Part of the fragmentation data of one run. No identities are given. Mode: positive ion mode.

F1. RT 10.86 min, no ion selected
791.400 / 1000, 702.400 / 777, 740.800 / 720, 740.000 / 643, 716.500 / 601,
688.200 / 544, 766.600 / 520, 648.700 / 519, 734.100 / 516, 735.700 / 514,
691.000 / 493, 820.500 / 462, 661.000 / 461, 792.600 / 457

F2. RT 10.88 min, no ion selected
740.500 / 1000, 734.400 / 782, 790.000 / 721, 665.500 / 592, 792.600 / 559,
664.600 / 548, 702.800 / 540, 791.300 / 522, 675.600 / 474, 791.900 / 462,
661.600 / 422, 661.100 / 419, 664.100 / 391, 672.600 / 368

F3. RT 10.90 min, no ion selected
664.700 / 1000, 734.400 / 845, 792.600 / 798, 791.300 / 680, 665.500 / 666,
740.500 / 665, 714.600 / 612, 689.100 / 530, 790.600 / 515, 741.300 / 419,
790.000 / 410, 704.100 / 331, 748.700 / 316, 733.900 / 294

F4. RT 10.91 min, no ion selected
664.300 / 1000, 740.500 / 820, 665.400 / 718, 790.600 / 642, 791.700 / 571,
741.300 / 497, 790.200 / 474, 734.400 / 405, 714.600 / 286, 764.100 / 249,
715.500 / 239, 761.300 / 224, 690.700 / 216, 721.800 / 209

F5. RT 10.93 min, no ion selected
664.300 / 1000, 665.400 / 669, 790.600 / 537, 767.400 / 411, 661.400 / 404,
791.700 / 385, 766.600 / 348, 662.400 / 333, 741.400 / 299, 817.400 / 276,
791.200 / 252, 764.600 / 249, 715.200 / 240, 746.700 / 225

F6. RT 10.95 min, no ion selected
740.400 / 1000, 690.400 / 960, 661.300 / 794, 790.400 / 625, 767.400 / 500,
662.500 / 410, 664.600 / 357, 791.100 / 332, 665.500 / 309, 766.600 / 279,
664.200 / 277, 734.000 / 264, 766.200 / 262, 691.500 / 248

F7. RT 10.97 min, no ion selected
690.400 / 1000, 661.300 / 409, 664.200 / 363, 740.300 / 302, 665.500 / 285,
790.300 / 252, 740.800 / 199, 791.100 / 188, 691.300 / 169, 766.200 / 135,
714.000 / 107, 722.200 / 107, 662.800 / 103, 687.700 / 103

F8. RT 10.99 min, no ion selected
690.400 / 1000, 664.500 / 893, 691.300 / 571, 661.100 / 304, 666.300 / 276,
723.500 / 259, 662.200 / 242, 665.400 / 228, 716.500 / 217, 734.300 / 216,
661.600 / 211, 760.100 / 195, 740.500 / 188, 722.200 / 183

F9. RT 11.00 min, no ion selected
690.400 / 1000, 691.500 / 408, 664.500 / 363, 740.500 / 315, 790.600 / 254,
766.600 / 227, 661.100 / 195, 665.300 / 169, 760.100 / 152, 665.700 / 139,
722.300 / 130, 662.200 / 127, 760.600 / 124, 734.300 / 115

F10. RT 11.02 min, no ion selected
690.600 / 1000, 690.100 / 742, 691.600 / 437, 691.100 / 412, 661.400 / 193,
665.600 / 184, 740.500 / 179, 790.700 / 160, 760.700 / 150, 766.500 / 142,
664.700 / 133, 666.300 / 127, 722.400 / 124, 664.100 / 124

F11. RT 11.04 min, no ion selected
690.400 / 1000, 691.200 / 259, 691.700 / 118, 664.300 / 90, 760.500 / 80,
762.600 / 79, 714.400 / 72, 766.500 / 69, 661.500 / 66, 664.800 / 63,
665.500 / 62, 692.700 / 52, 716.400 / 47, 740.300 / 45

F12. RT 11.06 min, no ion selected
690.500 / 1000, 691.400 / 321, 664.300 / 113, 692.600 / 98, 716.600 / 73,
716.200 / 69, 688.300 / 52, 766.600 / 50, 661.200 / 49, 762.600 / 43,
742.200 / 35, 740.400 / 31, 750.200 / 31, 741.300 / 29

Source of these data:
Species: Homo sapiens
Study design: Human mammary epithelial stem-like cells were transfected to overexpress G6PD in the cytosol or on the peroxisomal membrane. Lipidomic profiles were compared to test whether peroxisomal membrane G6PD supports ether lipid synthesis.
Preparation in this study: Folch lipid extraction of cell pellets with EquiSPLASH and ceramide internal standards; LC-MS/MS on Agilent 6490 QQQ with precursor and neutral loss scans (MS+, MS-, NL87, NL141, P184, P241-P369, P264).
Sample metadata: method: NL141 scan; material: mammary epithelial stem-like cells; strain: hMEC FL2
Title: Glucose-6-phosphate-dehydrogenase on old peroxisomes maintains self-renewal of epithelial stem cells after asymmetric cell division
